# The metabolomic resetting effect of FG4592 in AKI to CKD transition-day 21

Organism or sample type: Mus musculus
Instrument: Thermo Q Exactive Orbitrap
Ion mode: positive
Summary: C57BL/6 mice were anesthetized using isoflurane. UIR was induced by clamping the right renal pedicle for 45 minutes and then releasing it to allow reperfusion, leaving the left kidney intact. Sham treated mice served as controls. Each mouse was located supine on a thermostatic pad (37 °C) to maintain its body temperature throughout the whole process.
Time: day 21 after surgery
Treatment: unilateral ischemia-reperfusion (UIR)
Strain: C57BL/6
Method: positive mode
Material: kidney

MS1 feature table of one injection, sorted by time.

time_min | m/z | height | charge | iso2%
0.91 | 144.1 | 1.1e6 | 1 | -
0.91 | 124.0 | 1.1e6 | 1 | -
0.91 | 130.1 | 9.3e5 | - | -
0.91 | 167.1 | 6.5e5 | - | -
0.91 | 223.1 | 6.0e5 | - | -
0.91 | 156.0 | 5.1e5 | - | -
0.91 | 154.1 | 3.2e5 | - | -
0.91 | 167.1 | 2.9e5 | - | -
0.93 | 153.1 | 4.3e5 | - | -
0.93 | 135.1 | 2.6e5 | - | -
0.96 | 205.1 | 3.1e6 | 1 | -
0.96 | 171.1 | 2.2e6 | 1 | 4
0.96 | 143.0 | 1.5e6 | 1 | -
0.96 | 126.1 | 1.0e6 | - | -
0.96 | 146.1 | 6.4e5 | - | -
0.96 | 152.1 | 3.6e5 | - | -
0.96 | 139.1 | 2.2e5 | - | -
0.98 | 128.1 | 1.8e6 | - | -
0.98 | 123.1 | 1.2e6 | - | -
0.98 | 115.0 | 9.4e5 | - | -
0.98 | 194.1 | 7.1e5 | 1 | -
0.98 | 237.2 | 4.9e5 | - | -
0.98 | 137.1 | 3.7e5 | - | -
0.98 | 166.0 | 2.2e5 | - | -
1.03 | 132.1 | 2.3e6 | - | -
1.03 | 136.1 | 8.5e5 | - | -
1.03 | 180.1 | 4.1e5 | - | -
1.03 | 167.1 | 4.0e5 | - | -
1.03 | 135.1 | 2.7e5 | - | -
1.03 | 182.1 | 2.2e5 | - | -
1.05 | 150.0 | 2.2e6 | - | -
1.05 | 156.1 | 6.6e5 | - | -
1.05 | 436.3 | 2.4e5 | - | -
1.08 | 160.0 | 2.4e6 | 1 | 8
1.08 | 129.1 | 5.8e5 | - | -
1.08 | 185.0 | 2.8e5 | - | -
1.08 | 120.1 | 2.7e5 | - | -
1.10 | 146.2 | 4.2e6 | - | -
1.10 | 145.0 | 3.7e6 | - | -
1.10 | 155.0 | 2.0e6 | - | -
1.10 | 132.0 | 1.6e6 | - | -
1.10 | 143.0 | 1.4e6 | - | -
1.10 | 391.3 | 8.0e5 | 1 | -
1.10 | 193.0 | 5.5e5 | - | -
1.10 | 173.0 | 3.0e5 | - | -
1.10 | 179.1 | 2.1e5 | - | -
1.13 | 160.0 | 1.7e6 | 1 | -
1.13 | 128.0 | 1.3e6 | - | -
1.13 | 99.0 | 3.8e5 | - | -
1.13 | 206.1 | 3.5e5 | - | -
1.13 | 139.0 | 2.7e5 | - | -
1.13 | 145.6 | 2.3e5 | - | -
1.15 | 95.0 | 4.0e6 | - | -
1.15 | 186.0 | 1.0e6 | - | -
1.15 | 308.2 | 7.6e5 | - | -
1.15 | 100.1 | 4.7e5 | - | -
1.15 | 94.0 | 3.8e5 | - | -
1.15 | 88.1 | 3.7e5 | - | -
1.15 | 271.1 | 2.2e5 | - | -
1.17 | 127.1 | 3.7e6 | - | -
1.17 | 365.1 | 1.0e6 | - | -
1.17 | 183.0 | 9.0e5 | 1 | -
1.17 | 272.9 | 7.2e5 | - | -
1.17 | 161.0 | 7.1e5 | - | -
1.17 | 139.0 | 6.6e5 | - | -
1.17 | 248.0 | 5.7e5 | - | -
1.17 | 136.0 | 4.6e5 | - | -
1.17 | 388.2 | 4.3e5 | - | -
1.17 | 213.1 | 3.5e5 | - | -
1.19 | 174.0 | 4.4e6 | 1 | 18
1.19 | 170.0 | 3.8e6 | 1 | -
1.19 | 201.0 | 3.3e6 | 1 | 22
1.19 | 145.0 | 3.1e6 | - | -
1.19 | 186.1 | 3.0e6 | 1 | 14
1.19 | 209.1 | 2.6e6 | 1 | 6
1.19 | 103.1 | 2.4e6 | - | -
1.19 | 287.0 | 2.0e6 | - | -
1.19 | 142.0 | 1.7e6 | - | -
1.19 | 119.0 | 1.7e6 | - | -
1.19 | 424.0 | 1.6e6 | - | -
1.19 | 197.0 | 1.5e6 | - | -
1.19 | 185.0 | 1.2e6 | - | -
1.19 | 347.1 | 1.2e6 | - | -
1.19 | 147.0 | 1.2e6 | 1 | -
1.19 | 170.0 | 1.2e6 | - | -
1.19 | 305.0 | 1.2e6 | - | -
1.19 | 147.0 | 1.1e6 | - | -
1.19 | 104.1 | 1.1e6 | - | -
1.19 | 304.1 | 1.1e6 | - | -
1.19 | 425.0 | 1.0e6 | - | -
1.19 | 116.0 | 9.4e5 | - | -
1.19 | 86.1 | 8.5e5 | - | -
1.19 | 164.0 | 8.3e5 | - | -
1.19 | 88.0 | 8.3e5 | - | -
1.19 | 115.0 | 8.1e5 | - | -
1.19 | 214.0 | 7.6e5 | - | -
1.19 | 92.0 | 6.2e5 | - | -
1.19 | 138.0 | 6.0e5 | - | -
1.19 | 356.0 | 5.9e5 | - | -
1.19 | 231.0 | 5.7e5 | - | -
1.19 | 269.0 | 5.3e5 | - | -
1.19 | 111.6 | 5.0e5 | - | -
1.19 | 134.0 | 4.3e5 | - | -
1.19 | 204.1 | 4.2e5 | - | -
1.19 | 119.1 | 3.9e5 | - | -
1.21 | 240.0 | 3.9e6 | - | -
1.21 | 133.0 | 3.1e6 | 1 | 16
1.21 | 235.0 | 2.9e6 | - | -
1.21 | 81.5 | 2.6e6 | - | -
1.21 | 103.0 | 2.6e6 | - | -
1.21 | 217.0 | 2.5e6 | - | -
1.21 | 98.0 | 2.3e6 | - | -
1.21 | 106.0 | 2.3e6 | - | -
1.21 | 121.0 | 1.9e6 | - | -
1.21 | 281.0 | 1.9e6 | 1 | 18
1.21 | 132.1 | 1.8e6 | - | -
1.21 | 400.9 | 1.8e6 | 1 | -
1.21 | 88.0 | 1.8e6 | - | -
1.21 | 310.0 | 1.5e6 | - | -
1.21 | 426.0 | 1.4e6 | - | -
1.21 | 162.0 | 1.2e6 | - | -
1.21 | 114.6 | 1.1e6 | - | -
1.21 | 203.0 | 1.1e6 | - | -
1.21 | 139.0 | 9.4e5 | - | -
1.21 | 289.0 | 9.0e5 | - | -
1.21 | 328.0 | 8.6e5 | - | -
1.21 | 288.0 | 7.5e5 | - | -
1.21 | 183.0 | 7.4e5 | - | -
1.21 | 92.5 | 7.1e5 | - | -
1.21 | 102.5 | 6.4e5 | - | -
1.21 | 168.0 | 5.8e5 | - | -
1.21 | 168.0 | 5.8e5 | - | -
1.21 | 306.0 | 5.5e5 | - | -
1.21 | 92.7 | 5.0e5 | - | -
1.21 | 283.9 | 5.0e5 | - | -
1.21 | 165.1 | 4.9e5 | - | -
1.21 | 237.0 | 4.9e5 | - | -
1.21 | 101.5 | 4.6e5 | - | -
1.21 | 173.1 | 4.5e5 | - | -
1.21 | 281.2 | 4.5e5 | - | -
1.21 | 111.5 | 4.5e5 | - | -
1.21 | 89.5 | 3.7e5 | - | -
1.21 | 263.9 | 3.0e5 | - | -
1.21 | 383.0 | 2.2e5 | - | -
1.23 | 191.1 | 4.1e6 | 1 | 17
1.23 | 170.0 | 1.8e6 | - | -
1.23 | 142.0 | 1.4e6 | - | -
1.23 | 235.2 | 1.2e6 | - | -
1.23 | 149.6 | 9.6e5 | - | -
1.23 | 136.1 | 9.2e5 | - | -
1.23 | 126.6 | 6.0e5 | - | -
1.23 | 92.0 | 4.9e5 | - | -
1.23 | 305.0 | 4.7e5 | - | -
1.23 | 99.1 | 4.6e5 | - | -
1.23 | 366.1 | 3.4e5 | - | -
1.23 | 274.0 | 2.7e5 | - | -
1.26 | 127.0 | 3.7e6 | 1 | 15
1.26 | 118.1 | 3.4e6 | - | -
1.26 | 152.0 | 3.0e6 | - | -
1.26 | 132.1 | 2.2e6 | - | -
1.26 | 219.0 | 2.2e6 | - | -
1.26 | 128.1 | 1.6e6 | - | -
1.26 | 215.1 | 1.5e6 | 1 | -
1.26 | 104.1 | 1.4e6 | - | -
1.26 | 137.6 | 1.1e6 | - | -
1.26 | 298.2 | 9.1e5 | - | -
1.26 | 201.1 | 8.0e5 | - | -
1.26 | 199.2 | 7.5e5 | 1 | -
1.26 | 239.1 | 7.3e5 | - | -
1.26 | 114.1 | 5.6e5 | - | -
1.26 | 138.1 | 5.2e5 | - | -
1.26 | 237.2 | 5.1e5 | - | -
1.26 | 87.0 | 2.3e5 | - | -
1.28 | 129.1 | 3.3e6 | - | -
1.28 | 122.1 | 3.1e6 | - | -
1.28 | 84.1 | 2.6e6 | 1 | -
1.28 | 325.2 | 2.4e6 | - | -
1.28 | 101.1 | 1.6e6 | - | -
1.28 | 137.1 | 1.3e6 | - | -
1.28 | 123.1 | 1.2e6 | - | -
1.28 | 627.2 | 1.2e6 | - | -
1.28 | 342.2 | 5.6e5 | - | -
1.28 | 158.1 | 5.3e5 | - | -
1.28 | 223.1 | 3.6e5 | - | -
1.28 | 190.1 | 2.3e5 | - | -
1.30 | 259.1 | 3.0e6 | - | -
1.30 | 155.1 | 2.8e6 | - | -
1.30 | 178.1 | 2.3e6 | - | -
1.30 | 275.1 | 1.3e6 | - | -
1.30 | 359.0 | 9.0e5 | - | -
1.30 | 156.0 | 8.0e5 | - | -
1.30 | 427.0 | 4.1e5 | - | -
1.30 | 261.1 | 3.6e5 | - | -
1.30 | 443.0 | 3.4e5 | - | -
1.33 | 133.1 | 3.6e6 | - | -
1.33 | 193.0 | 1.8e6 | - | -
1.33 | 239.2 | 1.8e6 | - | -
1.33 | 479.0 | 1.0e6 | - | -
1.33 | 223.0 | 8.6e5 | - | -
1.33 | 185.1 | 2.8e5 | - | -
1.33 | 345.0 | 2.5e5 | - | -
1.35 | 598.8 | 3.0e6 | - | -
1.35 | 244.9 | 3.0e6 | - | -
1.35 | 295.0 | 2.8e6 | - | -
1.35 | 318.1 | 2.2e6 | 1 | -
1.35 | 244.9 | 4.8e5 | - | -
1.35 | 212.1 | 3.4e5 | - | -
1.35 | 429.2 | 2.5e5 | - | -
1.38 | 235.1 | 4.2e6 | - | -
1.38 | 530.8 | 4.2e6 | - | -
1.38 | 213.1 | 4.1e6 | - | -
1.38 | 124.9 | 4.0e6 | - | -
1.38 | 121.1 | 3.9e6 | 1 | -
1.38 | 176.1 | 3.7e6 | - | -
1.38 | 342.9 | 3.5e6 | - | -
1.38 | 237.1 | 3.0e6 | - | -
1.38 | 546.8 | 3.0e6 | - | -
1.38 | 178.1 | 2.8e6 | - | -
1.38 | 216.0 | 2.1e6 | - | -
1.38 | 238.1 | 2.1e6 | - | -
1.38 | 371.0 | 1.5e6 | - | -
1.38 | 290.8 | 1.4e6 | - | -
1.38 | 630.8 | 1.2e6 | - | -
1.38 | 103.1 | 1.1e6 | - | -
1.38 | 287.1 | 1.1e6 | - | -
1.38 | 344.9 | 6.1e5 | - | -
1.38 | 352.0 | 5.4e5 | - | -
1.38 | 85.0 | 4.6e5 | - | -
1.38 | 368.0 | 4.6e5 | - | -
1.38 | 293.0 | 3.6e5 | - | -
1.38 | 232.1 | 3.0e5 | - | -
1.38 | 353.3 | 2.2e5 | - | -
1.40 | 154.1 | 3.7e6 | - | -
1.40 | 124.1 | 3.1e6 | - | -
1.40 | 170.0 | 3.1e6 | - | -
1.40 | 224.0 | 2.1e6 | - | -
1.40 | 219.0 | 1.9e6 | - | -
1.40 | 299.2 | 1.2e6 | - | -
1.40 | 181.0 | 1.1e6 | - | -
1.40 | 179.1 | 8.4e5 | - | -
1.40 | 243.1 | 8.0e5 | - | -
1.40 | 360.0 | 3.9e5 | - | -
1.40 | 369.0 | 3.8e5 | - | -
1.42 | 171.0 | 4.2e6 | 1 | -
1.42 | 241.0 | 4.0e6 | - | -
1.42 | 267.0 | 3.2e6 | - | -
1.42 | 185.0 | 3.1e6 | - | -
1.42 | 90.1 | 2.4e6 | - | -
1.42 | 389.1 | 1.7e6 | - | -
1.42 | 325.1 | 1.4e6 | - | -
1.42 | 392.0 | 1.4e6 | - | -
1.42 | 180.0 | 1.3e6 | - | -
1.42 | 323.1 | 1.1e6 | - | -
1.42 | 271.1 | 8.6e5 | - | -
1.42 | 298.1 | 7.7e5 | - | -
1.42 | 436.0 | 6.4e5 | - | -
1.42 | 420.0 | 5.7e5 | - | -
1.42 | 320.1 | 4.8e5 | - | -
1.42 | 789.0 | 4.3e5 | - | -
1.42 | 221.1 | 3.5e5 | - | -
1.44 | 299.1 | 4.4e6 | - | -
1.44 | 110.0 | 4.3e6 | - | -
1.44 | 231.1 | 3.6e6 | - | -
1.44 | 376.0 | 3.2e6 | - | -
1.44 | 517.1 | 3.0e6 | - | -
1.44 | 201.1 | 3.0e6 | - | -
1.44 | 268.1 | 2.6e6 | - | -
1.44 | 145.0 | 2.2e6 | - | -
1.44 | 202.1 | 2.1e6 | - | -
1.44 | 173.1 | 1.9e6 | - | -
1.44 | 101.1 | 1.8e6 | - | -
1.44 | 178.1 | 1.7e6 | - | -
1.44 | 465.0 | 1.7e6 | - | -
1.44 | 539.0 | 1.6e6 | - | -
1.44 | 481.0 | 1.5e6 | - | -
1.44 | 221.1 | 1.5e6 | - | -
1.44 | 331.1 | 1.4e6 | - | -
1.44 | 101.1 | 1.3e6 | - | -
1.44 | 185.1 | 1.3e6 | - | -
1.44 | 105.1 | 1.3e6 | - | -
1.44 | 304.1 | 1.1e6 | - | -
1.44 | 332.1 | 1.0e6 | - | -
1.44 | 309.1 | 9.8e5 | - | -
1.44 | 122.1 | 9.0e5 | - | -
1.44 | 125.0 | 9.0e5 | - | -
1.44 | 124.0 | 7.7e5 | - | -
1.44 | 92.7 | 6.5e5 | - | -
1.44 | 228.1 | 6.3e5 | - | -
1.44 | 146.1 | 6.3e5 | - | -
1.44 | 767.0 | 6.1e5 | - | -
1.44 | 114.1 | 5.8e5 | - | -
1.44 | 290.1 | 4.8e5 | - | -
1.44 | 633.0 | 4.2e5 | - | -
1.44 | 414.1 | 2.5e5 | - | -
1.45 | 523.0 | 3.6e6 | 1 | -
1.45 | 252.1 | 2.7e6 | - | -
1.45 | 142.0 | 2.6e6 | - | -
1.45 | 250.1 | 2.4e6 | - | -
1.45 | 116.1 | 1.8e6 | - | -
1.45 | 205.1 | 1.7e6 | - | -
1.45 | 137.1 | 1.7e6 | - | -
1.45 | 245.1 | 1.7e6 | - | -
1.45 | 295.1 | 1.6e6 | - | -
1.45 | 171.1 | 1.3e6 | - | -
1.45 | 234.1 | 1.2e6 | - | -
1.45 | 190.1 | 9.1e5 | - | -
1.45 | 282.1 | 8.3e5 | - | -
1.45 | 384.1 | 8.2e5 | - | -
1.47 | 118.1 | 3.0e6 | - | -
1.47 | 273.1 | 2.6e6 | - | -
1.47 | 113.0 | 1.0e6 | - | -
1.47 | 206.1 | 7.6e5 | - | -
1.47 | 278.1 | 5.5e5 | - | -
1.47 | 199.2 | 5.2e5 | - | -
1.47 | 109.0 | 4.8e5 | - | -
1.47 | 137.1 | 3.8e5 | - | -
1.49 | 127.0 | 4.1e6 | - | -
1.49 | 87.0 | 3.9e6 | - | -
1.49 | 170.0 | 3.7e6 | - | -
1.49 | 86.1 | 3.1e6 | - | -
1.49 | 302.1 | 2.6e6 | - | -
1.49 | 168.1 | 2.5e6 | - | -
1.49 | 137.1 | 2.4e6 | - | -
1.49 | 309.1 | 2.3e6 | - | -
1.49 | 234.1 | 2.1e6 | 1 | -
1.49 | 205.1 | 1.7e6 | - | -
1.49 | 310.1 | 1.6e6 | - | -
1.49 | 408.1 | 1.0e6 | - | -
1.49 | 249.1 | 8.9e5 | - | -
1.49 | 391.1 | 8.3e5 | - | -
1.49 | 194.1 | 7.1e5 | - | -
1.49 | 138.1 | 7.0e5 | - | -
1.49 | 296.1 | 6.4e5 | - | -
1.49 | 284.0 | 5.8e5 | - | -
1.49 | 111.1 | 5.8e5 | - | -
1.49 | 283.0 | 5.0e5 | - | -
1.49 | 83.1 | 4.9e5 | - | -
1.51 | 128.1 | 3.8e6 | 1 | -
1.51 | 140.0 | 2.3e6 | - | -
1.51 | 191.1 | 1.7e6 | - | -
1.51 | 168.1 | 1.3e6 | - | -
1.51 | 258.1 | 1.3e6 | - | -
1.51 | 166.1 | 1.1e6 | - | -
1.51 | 123.1 | 9.3e5 | - | -
1.51 | 188.1 | 9.2e5 | - | -
1.51 | 240.0 | 8.9e5 | - | -
1.51 | 287.2 | 7.7e5 | - | -
1.51 | 277.1 | 7.5e5 | - | -
1.51 | 85.0 | 7.2e5 | - | -
1.51 | 236.2 | 6.9e5 | - | -
1.51 | 473.2 | 6.8e5 | - | -
1.51 | 172.1 | 6.6e5 | - | -
1.51 | 97.0 | 5.6e5 | - | -
1.51 | 111.1 | 5.2e5 | - | -
1.51 | 167.1 | 4.7e5 | - | -
1.53 | 114.1 | 4.0e6 | 1 | -
1.53 | 176.1 | 3.7e6 | 1 | -
1.53 | 280.2 | 3.0e6 | - | -
1.53 | 198.1 | 3.0e6 | 1 | -
1.53 | 326.1 | 2.6e6 | - | -
1.53 | 489.1 | 2.5e6 | - | -
1.53 | 143.0 | 1.9e6 | - | -
1.53 | 255.1 | 1.8e6 | - | -
1.53 | 129.1 | 1.7e6 | - | -
1.53 | 190.1 | 1.7e6 | - | -
1.53 | 113.0 | 1.6e6 | - | -
1.53 | 276.2 | 1.4e6 | - | -
1.53 | 257.1 | 7.0e5 | - | -
1.53 | 117.0 | 6.2e5 | - | -
1.53 | 323.1 | 5.3e5 | - | -
1.53 | 248.1 | 3.8e5 | - | -
1.53 | 212.1 | 2.7e5 | - | -
1.53 | 182.1 | 2.2e5 | - | -
1.55 | 114.1 | 2.6e6 | - | -
1.55 | 190.1 | 2.1e6 | - | -
1.55 | 282.1 | 1.8e6 | - | -
1.55 | 189.1 | 1.7e6 | - | -
1.55 | 142.0 | 1.4e6 | - | -
1.55 | 187.1 | 1.4e6 | - | -
1.55 | 290.1 | 1.0e6 | - | -
1.55 | 151.1 | 7.2e5 | - | -
1.55 | 308.1 | 6.5e5 | - | -
1.55 | 335.1 | 5.2e5 | - | -
1.55 | 562.2 | 4.6e5 | - | -
1.55 | 125.1 | 4.3e5 | - | -
1.55 | 167.0 | 3.2e5 | - | -
1.55 | 246.1 | 3.1e5 | - | -
1.55 | 96.1 | 2.4e5 | - | -
1.57 | 127.0 | 4.3e6 | - | -
1.57 | 205.1 | 3.5e6 | - | -
1.57 | 266.1 | 3.1e6 | - | -
1.57 | 137.0 | 2.9e6 | - | -
1.57 | 218.0 | 2.6e6 | 1 | -
1.57 | 292.1 | 2.4e6 | - | -
1.57 | 174.1 | 2.3e6 | - | -
1.57 | 252.1 | 1.9e6 | - | -
1.57 | 129.1 | 1.8e6 | - | -
1.57 | 133.1 | 1.6e6 | - | -
1.57 | 206.1 | 1.2e6 | - | -
1.57 | 263.2 | 1.0e6 | - | -
